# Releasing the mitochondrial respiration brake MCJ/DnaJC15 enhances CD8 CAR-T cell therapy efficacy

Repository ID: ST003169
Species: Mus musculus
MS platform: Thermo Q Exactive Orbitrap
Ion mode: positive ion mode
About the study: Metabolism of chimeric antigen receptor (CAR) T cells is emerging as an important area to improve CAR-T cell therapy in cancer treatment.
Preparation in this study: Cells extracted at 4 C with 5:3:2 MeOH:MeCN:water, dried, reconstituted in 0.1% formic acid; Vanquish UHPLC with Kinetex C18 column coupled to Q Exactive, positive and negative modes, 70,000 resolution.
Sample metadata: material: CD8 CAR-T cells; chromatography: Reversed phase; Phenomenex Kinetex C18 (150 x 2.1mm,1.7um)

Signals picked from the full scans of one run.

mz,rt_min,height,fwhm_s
135.003,0.64,2.0e5,1
378.900,0.64,1.3e6,1
760.823,0.64,1.2e6,1
682.806,0.64,1.1e6,1
490.869,0.64,1.1e6,1
436.859,0.64,9.4e5,1
558.856,0.64,9.3e5,1
368.871,0.64,8.7e5,1
828.810,0.64,7.9e5,1
310.913,0.64,7.7e5,1
616.816,0.64,7.2e5,1
626.844,0.64,6.8e5,1
504.847,0.64,6.0e5,1
228.956,0.64,5.9e5,1
286.907,0.64,5.0e5,1
300.905,0.64,4.7e5,1
300.884,0.64,2.9e5,1
244.924,0.64,2.7e5,1
322.887,0.64,2.7e5,1
189.160,0.64,2.6e5,1
574.831,0.64,1.8e5,1
441.189,0.64,1.8e5,2
254.900,0.64,1.7e5,1
184.557,0.64,1.0e5,3
480.841,0.65,1.3e6,1
555.020,0.65,1.1e6,1
548.828,0.65,1.0e6,1
274.881,0.65,8.7e5,1
234.894,0.65,8.2e5,1
536.803,0.65,7.0e5,1
148.935,0.65,7.0e5,1
623.007,0.65,6.9e5,1
612.979,0.65,6.8e5,1
96.922,0.65,6.2e5,2
604.790,0.65,6.1e5,1
232.917,0.65,5.9e5,1
606.787,0.65,5.6e5,1
674.775,0.65,5.4e5,1
672.778,0.65,5.2e5,1
538.799,0.65,5.0e5,1
680.966,0.65,4.4e5,1
426.830,0.65,4.3e5,1
742.763,0.65,4.1e5,1
740.765,0.65,4.1e5,1
494.818,0.65,3.2e5,1
428.827,0.65,3.2e5,1
358.843,0.65,3.0e5,1
562.805,0.65,3.0e5,1
287.070,0.65,2.6e5,1
435.019,0.65,2.4e5,1
389.055,0.65,2.3e5,1
113.108,0.65,2.0e5,2
360.840,0.65,1.9e5,1
150.932,0.65,1.9e5,1
178.059,0.65,1.4e5,1
157.134,0.65,1.3e5,1
208.891,0.65,1.2e6,2
82.945,0.65,1.1e6,2
477.004,0.65,1.1e6,1
344.866,0.65,1.0e6,1
544.991,0.65,8.6e5,1
265.112,0.65,7.9e5,1
400.827,0.65,7.6e5,1
468.815,0.65,7.5e5,1
470.812,0.65,5.5e5,1
222.868,0.65,2.7e5,1
365.194,0.65,2.5e5,2
296.921,0.65,2.4e5,1
290.876,0.65,2.0e5,1
180.904,0.65,2.0e5,2
210.888,0.65,1.7e5,1
176.116,0.65,1.7e5,1
494.840,0.65,1.5e5,2
235.057,0.65,1.3e5,1
543.151,0.66,1.2e6,1
136.048,0.66,8.6e5,1
281.075,0.66,5.5e5,2
264.853,0.66,5.3e5,1
266.849,0.66,5.1e5,1
219.027,0.66,4.6e5,1
274.939,0.66,4.0e5,2
177.025,0.66,3.5e5,2
601.109,0.66,3.4e5,1
206.055,0.66,3.4e5,2
164.008,0.66,3.1e5,2
246.944,0.66,2.8e5,2
185.990,0.66,2.6e5,2
200.097,0.66,2.3e5,1
263.064,0.66,2.1e5,2
256.821,0.66,1.3e6,1
400.984,0.66,1.2e6,1
377.005,0.66,1.2e6,1
169.986,0.66,1.1e6,2
164.128,0.66,1.1e6,2
148.004,0.66,1.0e6,2
458.943,0.66,8.8e5,1
456.946,0.66,8.6e5,1
142.948,0.66,7.8e5,2
379.002,0.66,7.3e5,1
138.907,0.66,6.0e5,1
198.862,0.66,5.8e5,1
403.029,0.66,5.8e5,1
178.009,0.66,5.4e5,2
320.036,0.66,4.7e5,1
192.024,0.66,4.6e5,1
222.889,0.66,4.6e5,2
155.043,0.66,4.1e5,2
571.954,0.66,3.7e5,2
214.006,0.66,3.3e5,1
430.067,0.66,3.1e5,1
140.904,0.66,3.1e5,1
501.163,0.66,3.0e5,1
284.928,0.66,2.8e5,1
357.002,0.66,2.7e5,1
151.048,0.66,2.6e5,1
248.999,0.66,2.4e5,1
593.936,0.66,2.0e5,1
599.949,0.66,1.8e5,1
224.886,0.66,1.7e5,1
621.931,0.66,1.6e5,1
339.033,0.66,1.4e5,1
322.033,0.66,1.3e5,1
65.272,0.66,1.3e5,1
258.110,0.66,1.1e6,2
205.068,0.66,9.3e5,2
106.086,0.66,7.8e5,2
179.990,0.66,7.7e5,3
359.052,0.66,7.1e5,2
150.112,0.66,6.8e5,1
129.102,0.66,6.4e5,2
133.061,0.66,6.2e5,2
106.050,0.66,6.1e5,2
120.066,0.66,5.9e5,2
201.087,0.66,5.7e5,1
256.069,0.66,5.6e5,1
225.996,0.66,4.6e5,3
385.533,0.66,3.9e5,1
318.970,0.66,3.7e5,1
649.931,0.66,3.6e5,2
381.047,0.66,2.8e5,1
500.177,0.66,2.5e5,1
408.084,0.66,2.5e5,1
184.969,0.66,2.2e5,3
152.032,0.66,2.2e5,1
770.060,0.66,1.9e5,1
170.042,0.66,1.8e5,1
589.920,0.66,1.7e5,1
235.980,0.66,1.6e5,2
383.116,0.66,1.5e5,1
199.000,0.66,1.4e5,2
302.939,0.66,1.0e5,1
142.026,0.67,3.9e5,2
166.107,0.67,3.6e5,1
323.011,0.67,3.2e5,1
234.952,0.67,3.0e5,2
102.055,0.67,2.5e5,3
280.984,0.67,2.2e5,2
76.039,0.67,2.1e5,3
275.489,0.67,2.0e5,3
258.967,0.67,1.9e5,2
322.999,0.67,1.9e5,1
386.159,0.67,1.8e5,1
330.985,0.67,1.8e5,3
87.081,0.67,1.7e5,24
181.986,0.67,1.7e5,2
457.029,0.67,1.6e5,1
264.995,0.67,1.6e5,2
255.232,0.67,1.5e5,64
255.101,0.67,1.5e5,1
267.952,0.67,1.4e5,2
157.097,0.67,1.4e5,1
88.039,0.67,1.2e5,2
245.968,0.67,1.1e5,1
449.077,0.67,9.5e4,1
115.087,0.67,9.4e4,1
130.905,0.67,8.9e4,63
385.175,0.67,8.4e5,1
227.125,0.67,6.9e5,1
627.949,0.67,6.5e5,2
301.017,0.67,6.2e5,2
199.997,0.67,6.0e5,3
712.025,0.67,5.3e5,2
84.045,0.67,5.3e5,5
319.027,0.67,4.0e5,2
427.095,0.67,3.5e5,2
136.062,0.67,2.6e5,3
275.978,0.67,2.0e5,2
176.103,0.67,1.8e5,2
355.945,0.67,1.8e5,1
277.967,0.67,1.8e5,3
328.190,0.67,1.3e5,2
159.076,0.67,1.3e5,1
149.128,0.67,1.3e5,1
301.474,0.67,1.2e5,5
357.018,0.67,1.1e5,2
262.946,0.67,1.1e5,2
198.985,0.67,1.1e5,1
166.053,0.67,1.1e5,2
265.023,0.67,1.0e5,2
223.013,0.67,1.0e5,2
